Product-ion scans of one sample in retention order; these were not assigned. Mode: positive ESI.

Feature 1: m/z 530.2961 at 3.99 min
201.0914; 14%
204.1038; 13%
215.1437; 18%
228.1263; 18%
229.1518; 100%
230.1572; 16%
255.1100; 27%
283.1180; 15%
388.1911; 13%
408.1595; 15%
425.2256; 15%
484.2582; 14%
528.2673; 20%
530.2918; 28%

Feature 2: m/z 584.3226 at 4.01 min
116.0702; 36%
211.1372; 31%
217.1364; 34%
229.1569; 30%
230.1194; 46%
231.1117; 39%
244.1259; 37%
259.1196; 57%
263.1385; 32%
302.1246; 32%
326.2030; 100%
360.1885; 32%
469.1949; 32%
469.2699; 32%

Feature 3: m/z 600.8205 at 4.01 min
116.0699; 11%
212.1129; 10%
217.1433; 16%
229.1567; 100%
246.1335; 18%
253.1384; 10%
271.1153; 10%
274.1653; 18%
275.1491; 11%
284.1012; 10%
308.1987; 12%
329.1791; 12%
383.2378; 21%
411.2186; 15%

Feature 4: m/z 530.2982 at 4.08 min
199.1315; 7%
229.1082; 16%
229.1564; 100%
245.1226; 7%
255.1067; 9%
273.1333; 19%
295.0887; 9%
302.1552; 14%
326.2044; 10%
342.2391; 8%
381.1725; 8%
399.2128; 9%
434.2243; 12%
530.3032; 33%

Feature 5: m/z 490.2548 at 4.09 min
118.0886; 6%
229.1117; 6%
229.1551; 100%
230.1563; 14%
237.0568; 4%
359.1630; 15%
360.1585; 6%
488.2012; 4%
490.2560; 10%

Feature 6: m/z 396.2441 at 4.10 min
185.1090; 15%
197.1336; 12%
212.1149; 32%
229.1561; 100%
230.1617; 20%
235.1121; 17%
253.1899; 11%
292.1285; 11%
307.1582; 11%
308.1190; 13%
310.1388; 11%
325.2074; 51%
326.2071; 11%
353.1984; 60%

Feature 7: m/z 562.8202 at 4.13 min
171.1475; 23%
183.1525; 20%
199.1137; 25%
217.1323; 30%
227.1048; 39%
229.1514; 68%
245.1126; 35%
326.2148; 25%
342.1889; 31%
344.1838; 100%
427.2722; 26%
472.2858; 25%
486.2815; 20%
560.2824; 19%

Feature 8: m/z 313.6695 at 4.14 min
116.0710; 49%
117.0721; 5%
160.0540; 6%
178.0392; 6%
178.0609; 13%
183.1485; 10%
188.0457; 8%
200.1680; 6%
205.0760; 7%
206.0527; 14%
273.1360; 100%
274.1419; 9%
301.1328; 38%
302.1331; 6%

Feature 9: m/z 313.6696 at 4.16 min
116.0725; 34%
117.0743; 9%
160.0544; 8%
178.0632; 11%
188.0461; 11%
200.1603; 6%
206.0564; 17%
207.0491; 5%
255.1233; 5%
273.0950; 6%
273.1358; 100%
274.1359; 21%
277.2092; 9%
301.1288; 40%

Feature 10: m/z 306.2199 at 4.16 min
98.0584; 45%
170.0847; 30%
192.0889; 43%
198.1209; 39%
228.0863; 59%
245.1514; 21%
250.2267; 36%
251.1619; 37%
259.1342; 71%
260.2498; 31%
261.1093; 50%
272.1464; 26%
278.2172; 100%
287.0789; 31%

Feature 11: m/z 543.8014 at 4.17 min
116.0724; 85%
190.0834; 20%
195.0778; 20%
207.1109; 23%
214.0874; 20%
229.1114; 28%
229.1580; 100%
245.9529; 23%
255.1442; 21%
263.1454; 28%
311.1249; 30%
342.1896; 27%
365.2122; 28%
377.1457; 22%

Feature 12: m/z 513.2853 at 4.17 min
183.0932; 15%
199.1430; 19%
202.1225; 15%
205.1057; 16%
208.1074; 22%
213.1472; 17%
217.1377; 17%
245.1116; 100%
246.1254; 24%
274.1480; 18%
285.1301; 18%
315.2005; 18%
371.1560; 15%
398.1712; 15%

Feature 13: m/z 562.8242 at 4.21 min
110.0737; 39%
118.0879; 28%
183.1539; 34%
199.1507; 53%
227.1079; 67%
229.1165; 24%
229.1558; 49%
230.1608; 27%
245.1285; 79%
342.1807; 39%
343.1903; 36%
344.1876; 100%
360.2068; 28%
455.2592; 24%

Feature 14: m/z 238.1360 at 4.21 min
109.0784; 17%
164.4512; 4%
165.2869; 10%
238.1357; 100%

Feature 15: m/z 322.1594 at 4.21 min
144.1256; 15%
162.0706; 8%
176.0810; 10%
183.0951; 10%
193.0737; 14%
211.1024; 13%
218.1246; 10%
219.1386; 10%
224.0994; 7%
233.1038; 8%
247.1615; 7%
274.1553; 62%
302.1588; 8%
322.1622; 100%

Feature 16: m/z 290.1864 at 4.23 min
110.0715; 12%
116.0674; 6%
164.0813; 6%
187.1294; 5%
198.0591; 9%
205.0959; 6%
208.1805; 7%
236.1760; 8%
247.1393; 7%
248.0814; 8%
248.1428; 19%
251.1529; 7%
253.1716; 6%
290.1895; 100%

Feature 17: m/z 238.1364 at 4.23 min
109.0747; 17%
130.0388; 13%
130.0704; 14%
163.0443; 23%
163.0817; 10%
193.1023; 19%
196.9237; 15%
197.1188; 16%
207.0574; 25%
219.1788; 17%
238.1383; 100%

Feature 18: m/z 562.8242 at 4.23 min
118.0890; 51%
171.1458; 69%
197.1300; 68%
199.1465; 98%
203.1038; 51%
217.1389; 43%
229.1552; 65%
230.1124; 46%
342.1890; 48%
344.1829; 100%
345.1858; 80%
454.2184; 46%
455.2662; 92%
472.2569; 49%

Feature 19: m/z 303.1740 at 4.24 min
159.0773; 15%
159.0946; 58%
160.0920; 11%
188.0701; 100%
189.0738; 19%
205.0602; 21%
205.0975; 62%
206.0997; 20%
257.1820; 34%
259.1098; 14%
285.1344; 8%
286.1259; 16%
303.1702; 51%

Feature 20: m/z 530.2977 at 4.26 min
136.0765; 21%
174.0868; 34%
212.1648; 18%
215.1435; 38%
216.1013; 23%
217.1341; 20%
229.1037; 25%
229.1551; 96%
230.1553; 27%
271.1528; 28%
272.1532; 18%
284.0682; 23%
328.1331; 21%
530.2911; 100%

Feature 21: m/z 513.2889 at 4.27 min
116.0716; 19%
160.1051; 20%
174.1254; 17%
191.1026; 17%
199.1422; 44%
213.1241; 32%
215.1412; 18%
229.1533; 34%
245.1123; 100%
257.1590; 17%
273.2018; 27%
344.1807; 19%
427.2646; 27%
472.2447; 21%

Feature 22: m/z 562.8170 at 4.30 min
142.1046; 22%
171.1512; 52%
199.1059; 27%
199.1492; 68%
227.1069; 32%
229.1015; 26%
229.1516; 57%
316.6776; 23%
333.2009; 24%
344.1835; 100%
455.2562; 35%
456.1966; 23%
472.2356; 25%
472.2972; 24%

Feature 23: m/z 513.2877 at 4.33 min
171.1455; 23%
200.1387; 20%
215.1323; 25%
229.0957; 27%
244.1256; 28%
245.1102; 100%
246.1136; 24%
267.1331; 21%
298.1793; 23%
299.1193; 26%
299.1802; 22%
343.1827; 37%
344.1640; 21%
344.1854; 22%

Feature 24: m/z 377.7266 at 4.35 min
101.0747; 28%
147.0773; 18%
174.1275; 70%
188.1389; 21%
189.1407; 18%
209.0969; 21%
217.1327; 22%
226.0957; 16%
230.0806; 14%
244.1314; 100%
287.2124; 92%
315.1263; 16%
315.1970; 36%
358.1928; 15%

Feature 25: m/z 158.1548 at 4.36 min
102.0928; 27%
158.1548; 100%

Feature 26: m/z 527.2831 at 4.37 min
116.0682; 21%
165.1050; 22%
168.1855; 19%
200.0614; 21%
209.1238; 26%
213.1160; 19%
229.1572; 100%
263.1277; 23%
287.1549; 20%
299.1315; 24%
367.1311; 19%
467.1695; 21%
524.7109; 22%
527.2859; 25%

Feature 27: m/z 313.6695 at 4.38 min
116.0698; 100%
140.0608; 8%
148.0797; 12%
183.1510; 12%
184.1415; 8%
195.0910; 8%
201.0711; 10%
206.0621; 19%
210.1637; 8%
269.0449; 10%
273.1395; 65%
301.1277; 20%
302.1251; 11%
312.1595; 12%

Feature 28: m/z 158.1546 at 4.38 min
102.0907; 26%
158.1537; 100%

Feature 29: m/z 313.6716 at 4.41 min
107.0876; 18%
116.0693; 100%
117.0631; 20%
169.0699; 19%
189.0788; 20%
205.0609; 18%
206.0709; 16%
215.1685; 17%
216.1649; 28%
218.1295; 17%
256.0610; 20%
273.1349; 55%
277.2098; 18%
301.1359; 20%

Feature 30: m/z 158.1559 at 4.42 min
102.0924; 100%
109.5282; 47%

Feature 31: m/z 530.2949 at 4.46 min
116.0732; 47%
155.0838; 32%
209.0896; 19%
227.1042; 25%
229.1554; 100%
230.1142; 19%
244.1362; 23%
265.1455; 24%
276.1601; 22%
298.1146; 22%
300.1438; 18%
315.2115; 17%
336.2178; 20%
401.2137; 20%

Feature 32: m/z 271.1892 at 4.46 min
135.0998; 20%
211.1475; 32%
225.0717; 14%
225.0840; 24%
252.1665; 16%
253.0970; 18%
253.1787; 20%
271.1882; 100%

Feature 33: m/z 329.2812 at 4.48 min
91.0514; 50%
109.1003; 80%
116.0748; 60%
129.0930; 59%
130.0788; 58%
131.0870; 50%
171.0632; 71%
186.1234; 67%
239.1377; 56%
245.1729; 53%
284.2559; 76%
286.2798; 100%
287.2639; 52%
307.0315; 53%

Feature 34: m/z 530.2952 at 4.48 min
167.1308; 24%
215.1025; 18%
229.1569; 100%
237.0746; 18%
245.1248; 29%
256.1208; 18%
257.1866; 23%
272.1379; 18%
281.1444; 18%
285.1541; 19%
302.1494; 21%
383.1992; 21%
510.1799; 20%
530.2875; 40%

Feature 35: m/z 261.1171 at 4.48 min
86.0963; 14%
109.0933; 21%
120.0794; 13%
182.1667; 18%
183.1798; 18%
216.1036; 5%
219.1189; 14%
220.1094; 16%
259.1630; 18%
261.1169; 100%

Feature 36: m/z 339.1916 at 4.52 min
98.0643; 33%
164.1164; 27%
169.1050; 29%
176.0772; 25%
176.1016; 29%
194.1188; 100%
222.1040; 50%
263.1031; 25%
265.1953; 29%
265.9846; 31%
293.1772; 26%
301.0334; 28%
337.1998; 42%
339.1942; 88%

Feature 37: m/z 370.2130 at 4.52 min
132.1110; 6%
160.0551; 15%
178.0647; 10%
184.1510; 6%
188.0396; 8%
206.0491; 11%
229.1563; 71%
231.0933; 6%
256.1396; 7%
273.1370; 100%
274.1388; 19%
301.1333; 27%
324.2303; 8%
339.1971; 25%

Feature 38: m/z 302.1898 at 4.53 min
136.0824; 7%
148.0608; 8%
172.9671; 7%
173.1091; 25%
174.1097; 7%
176.1500; 10%
177.1222; 15%
187.1256; 10%
200.1166; 14%
256.1817; 13%
258.1907; 9%
261.1170; 9%
267.1931; 7%
302.1899; 100%

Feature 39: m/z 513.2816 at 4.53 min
84.0330; 6%
120.0876; 13%
167.9411; 8%
171.1512; 11%
195.1095; 6%
227.1019; 8%
230.1151; 7%
233.1470; 6%
245.1165; 100%
295.1614; 19%
405.7121; 6%
472.2697; 7%
486.2868; 7%
511.2777; 7%

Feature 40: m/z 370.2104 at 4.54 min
86.0956; 18%
178.0618; 12%
183.1489; 7%
206.0532; 11%
207.0630; 7%
211.1477; 15%
212.1502; 8%
229.1107; 7%
229.1549; 77%
230.1629; 20%
273.0776; 7%
273.1342; 100%
274.1389; 22%
301.1302; 67%

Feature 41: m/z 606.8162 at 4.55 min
136.0781; 24%
169.1310; 14%
183.1480; 14%
229.1496; 27%
230.1150; 100%
231.1176; 14%
249.1699; 12%
336.0653; 13%
337.2352; 19%
354.2120; 16%
365.2206; 31%
375.1926; 15%
476.7104; 17%
604.3260; 18%

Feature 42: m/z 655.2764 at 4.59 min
183.1495; 14%
200.1449; 11%
211.1523; 13%
244.1293; 34%
245.1411; 12%
344.1804; 24%
351.1660; 12%
376.2254; 11%
523.2263; 12%
536.2568; 10%
596.2696; 44%
652.4059; 23%
653.3981; 22%
655.2783; 100%

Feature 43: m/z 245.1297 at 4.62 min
86.1002; 100%
120.0814; 100%
179.9773; 98%
186.0872; 76%
209.1935; 46%
218.1390; 63%

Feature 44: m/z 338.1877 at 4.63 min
129.1068; 21%
142.9177; 24%
143.1205; 30%
163.1376; 21%
171.0861; 18%
192.1719; 17%
218.0949; 30%
226.1286; 21%
245.1315; 16%
256.1442; 20%
270.0799; 30%
289.1452; 25%
310.1962; 17%
338.1852; 100%

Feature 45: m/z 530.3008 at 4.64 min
101.0721; 22%
119.0991; 24%
171.1098; 23%
196.1082; 23%
229.1129; 32%
229.1569; 56%
230.1599; 25%
245.1899; 24%
246.1377; 33%
284.1125; 27%
328.1208; 29%
371.2126; 25%
398.2195; 30%
530.3022; 100%

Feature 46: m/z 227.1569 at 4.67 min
136.1016; 12%
165.1726; 8%
181.1019; 10%
201.0400; 21%
208.1411; 8%
211.1255; 12%
214.1189; 16%
227.1562; 100%

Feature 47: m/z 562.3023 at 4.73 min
169.1333; 36%
199.1114; 65%
199.1429; 41%
217.1177; 46%
222.1189; 36%
229.1205; 48%
229.1559; 55%
244.1372; 38%
247.1314; 41%
295.1646; 69%
319.1756; 38%
326.1800; 41%
344.1773; 100%
455.2738; 36%

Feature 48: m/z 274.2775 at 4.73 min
102.0929; 19%
179.0872; 21%
185.0627; 13%
189.0828; 10%
197.1870; 15%
233.1251; 32%
274.2759; 100%

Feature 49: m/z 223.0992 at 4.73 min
139.9534; 10%
149.0017; 11%
149.0222; 14%
165.0592; 12%
166.0177; 22%
167.0378; 10%
177.0546; 100%
177.1438; 12%
178.0569; 28%
183.0878; 12%
198.9772; 11%

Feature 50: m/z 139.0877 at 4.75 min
94.0483; 4%
98.9810; 6%
109.0822; 9%
121.0502; 2%
121.0754; 15%
139.0885; 100%

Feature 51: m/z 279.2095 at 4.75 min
106.0765; 30%
157.1038; 21%
178.0765; 29%
191.0870; 20%
193.1111; 30%
219.0508; 14%
233.1374; 28%
233.2044; 39%
261.1721; 23%
261.2018; 100%
262.1210; 21%
262.1992; 42%

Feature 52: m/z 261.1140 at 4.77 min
107.0508; 13%
211.0260; 15%
216.9489; 4%
221.0174; 12%
224.1816; 13%
232.1066; 9%
243.1978; 13%
261.1157; 100%

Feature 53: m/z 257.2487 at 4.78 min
86.0970; 30%
107.0879; 22%
133.0786; 13%
147.1203; 14%
197.1324; 57%
198.1936; 18%
212.2312; 17%
223.1727; 28%
230.0258; 14%
238.1014; 13%
240.1077; 17%
241.1786; 93%
242.1732; 19%
257.2469; 100%

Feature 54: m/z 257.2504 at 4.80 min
98.0621; 26%
123.0816; 36%
125.0982; 26%
187.1476; 42%
195.1418; 13%
196.1540; 32%
197.1277; 100%
207.0460; 24%
221.1431; 26%
223.1603; 24%
223.1804; 25%
241.2453; 24%

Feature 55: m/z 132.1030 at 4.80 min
86.0990; 4%
132.1029; 100%

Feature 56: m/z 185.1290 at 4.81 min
76.9943; 22%
112.1160; 100%
181.0122; 73%

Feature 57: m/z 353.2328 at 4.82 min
155.1158; 11%
194.1157; 7%
206.1686; 8%
231.1379; 7%
253.0898; 6%
261.1528; 10%
262.1629; 13%
269.1255; 5%
307.0800; 9%
308.0984; 7%
310.0558; 5%
325.2256; 7%
327.1050; 10%
353.2304; 100%

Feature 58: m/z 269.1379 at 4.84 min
107.8940; 5%
137.1296; 10%
195.1243; 7%
217.1825; 6%
219.0366; 9%
237.1853; 22%
238.1983; 4%
251.1750; 11%
269.1374; 100%

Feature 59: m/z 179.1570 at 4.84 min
123.0745; 10%
162.0935; 11%
164.1214; 10%
179.1552; 100%

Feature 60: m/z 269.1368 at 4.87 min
173.0182; 11%
211.1311; 12%
222.1926; 25%
251.2075; 8%
269.1368; 100%

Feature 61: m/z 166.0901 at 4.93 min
75.0923; 32%
102.9693; 60%
110.0991; 30%
120.0804; 85%
131.0522; 45%
143.9956; 100%
162.0157; 28%
166.0901; 89%

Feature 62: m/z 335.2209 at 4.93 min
151.0970; 8%
177.1445; 11%
187.1062; 8%
195.0820; 10%
206.1060; 6%
221.1365; 6%
250.1942; 5%
290.1322; 9%
297.2401; 8%
308.9792; 6%
311.0583; 8%
331.2207; 12%
333.1830; 9%
335.2210; 100%

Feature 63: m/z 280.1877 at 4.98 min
171.0579; 100%
193.0853; 67%
194.0965; 64%
214.9951; 76%
252.1948; 94%

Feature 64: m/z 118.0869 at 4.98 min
118.0659; 40%
118.0854; 100%

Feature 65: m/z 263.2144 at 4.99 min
93.0696; 6%
164.9269; 7%
209.1846; 3%
239.0199; 9%
263.2112; 100%

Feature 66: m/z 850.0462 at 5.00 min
238.9530; 9%
246.9243; 10%
329.9876; 14%
388.7951; 9%
480.8932; 9%
543.9562; 9%
594.9993; 9%
675.9843; 17%
693.3223; 9%
722.3621; 9%
807.9192; 14%
807.9981; 100%
809.0152; 23%
850.0509; 62%

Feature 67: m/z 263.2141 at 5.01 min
164.9119; 20%
224.0980; 20%
247.1572; 15%
261.1024; 23%
263.2113; 100%

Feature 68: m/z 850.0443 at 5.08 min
229.1031; 10%
271.1170; 12%
469.9710; 11%
523.9697; 8%
582.9506; 8%
675.9628; 10%
675.9901; 9%
676.9241; 8%
807.8169; 12%
807.8553; 9%
807.9019; 15%
808.0041; 100%
809.0071; 29%
850.0417; 33%

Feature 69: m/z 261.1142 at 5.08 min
110.1133; 19%
129.0531; 23%
219.1152; 19%
234.1124; 15%
251.1219; 9%
261.1180; 100%

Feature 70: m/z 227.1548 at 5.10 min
86.0442; 100%
97.0966; 51%
101.0632; 72%
116.0742; 71%
121.0988; 57%
161.9715; 61%
169.0361; 61%
190.1494; 63%
204.0530; 72%
211.1103; 47%

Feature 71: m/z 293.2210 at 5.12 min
123.0917; 15%
149.1182; 14%
166.1221; 12%
175.1522; 15%
197.1340; 10%
221.1133; 21%
247.2069; 24%
255.1308; 14%
264.1527; 11%
265.1999; 11%
275.2099; 36%
276.2094; 9%
276.2330; 13%
293.2191; 100%

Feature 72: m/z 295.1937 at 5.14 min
107.0502; 14%
137.0645; 12%
139.1096; 15%
162.1023; 13%
165.0560; 16%
169.0541; 14%
178.1637; 11%
193.1265; 23%
221.1156; 37%
233.1154; 11%
275.2012; 28%
286.8812; 11%
293.2212; 100%
295.1952; 68%

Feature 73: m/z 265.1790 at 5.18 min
83.0869; 20%
92.0515; 18%
110.0732; 17%
173.0637; 23%
218.0655; 15%
224.0193; 14%
265.1816; 100%

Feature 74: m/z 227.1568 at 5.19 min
120.0881; 26%
121.0751; 26%
143.1465; 35%
157.1189; 4%
177.1292; 9%
181.0927; 20%
182.1513; 20%
209.1301; 20%
227.1533; 100%

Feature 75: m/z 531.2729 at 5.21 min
91.0568; 11%
118.0912; 36%
119.0865; 100%
120.0894; 13%
133.0657; 35%
229.1628; 24%
243.1043; 10%
263.1372; 17%
280.1263; 14%
281.1335; 12%
351.2082; 11%
398.2106; 10%
415.2164; 21%
531.2734; 21%

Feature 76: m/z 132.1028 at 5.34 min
116.0698; 25%
132.1038; 100%

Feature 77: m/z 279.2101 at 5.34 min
91.0593; 9%
205.0602; 8%
205.0815; 10%
208.9146; 14%
219.1793; 8%
233.1062; 5%
239.0804; 10%
247.1612; 13%
247.1852; 24%
261.2336; 3%
277.1765; 11%
279.2089; 100%

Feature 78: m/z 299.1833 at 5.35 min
215.0499; 11%
257.2521; 16%
283.1165; 9%
299.1865; 100%

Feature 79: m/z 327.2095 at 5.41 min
116.0685; 9%
161.1135; 13%
163.1226; 10%
185.1705; 16%
187.1295; 16%
206.1196; 8%
221.1520; 8%
229.1640; 8%
231.0105; 10%
244.1262; 16%
285.2786; 11%
303.1314; 10%
309.2021; 23%
327.2118; 100%

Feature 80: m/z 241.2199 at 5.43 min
142.9569; 100%
153.1244; 89%
171.1364; 26%
171.1816; 27%

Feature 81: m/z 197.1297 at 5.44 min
96.0335; 2%
98.0607; 3%
124.0970; 3%
140.9708; 1%
154.0422; 2%
155.0721; 3%
163.1452; 1%
168.0780; 2%
169.1365; 12%
174.9834; 1%
174.9950; 2%
192.9748; 2%
197.1308; 100%

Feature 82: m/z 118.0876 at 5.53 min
118.0372; 19%
118.0872; 100%

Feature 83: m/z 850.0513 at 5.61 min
175.9940; 8%
236.9705; 11%
299.9358; 11%
348.9852; 14%
419.1845; 8%
431.9544; 13%
432.8908; 8%
602.0828; 11%
675.9949; 20%
715.9046; 9%
807.8985; 13%
808.0097; 100%
808.9916; 26%
850.0521; 72%

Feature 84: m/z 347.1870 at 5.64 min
186.1594; 5%
229.1547; 8%
241.0285; 9%
323.0811; 6%
329.2712; 21%
334.2749; 4%
345.0980; 6%
345.1895; 6%
345.2311; 6%
347.1823; 100%

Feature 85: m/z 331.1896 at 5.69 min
166.0837; 20%
188.9559; 18%
215.1217; 21%
276.1487; 19%
306.1272; 12%
314.1802; 18%
326.1200; 14%
327.0553; 5%
331.1856; 100%

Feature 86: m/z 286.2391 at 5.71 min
95.0661; 6%
121.0715; 37%
132.0995; 100%
176.0676; 13%
184.8781; 23%
202.1086; 14%
225.0915; 32%
249.2348; 16%
267.1880; 20%
286.2415; 57%

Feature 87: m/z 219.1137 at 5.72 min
95.0598; 33%
165.0356; 76%
193.1187; 100%

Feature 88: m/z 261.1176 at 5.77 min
182.0496; 20%
261.1203; 100%

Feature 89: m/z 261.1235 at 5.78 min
128.8679; 9%
165.0518; 28%
202.8673; 39%
213.9692; 26%
219.1246; 13%
220.1642; 19%
239.0236; 14%
261.1247; 100%

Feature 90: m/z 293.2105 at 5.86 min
109.1053; 8%
161.0850; 9%
185.1286; 13%
187.1207; 12%
189.0723; 12%
253.0806; 9%
270.0268; 6%
291.2033; 16%
291.2415; 100%

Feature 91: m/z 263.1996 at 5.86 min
178.1278; 95%
183.1150; 56%
203.0032; 100%
221.0807; 29%
227.0544; 51%

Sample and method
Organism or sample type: Staphylococcus capitis
Mass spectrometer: maXis
Study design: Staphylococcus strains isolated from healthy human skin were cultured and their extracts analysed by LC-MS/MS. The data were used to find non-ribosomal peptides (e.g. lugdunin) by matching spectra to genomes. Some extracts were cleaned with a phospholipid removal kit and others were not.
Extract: methanol
Medium: Tryptic Soy Broth
Material: bacterial culture supernatant extract
Setting: healthy human skin isolate
Dataset: Staphylococcus healthy skin isolates
MassIVE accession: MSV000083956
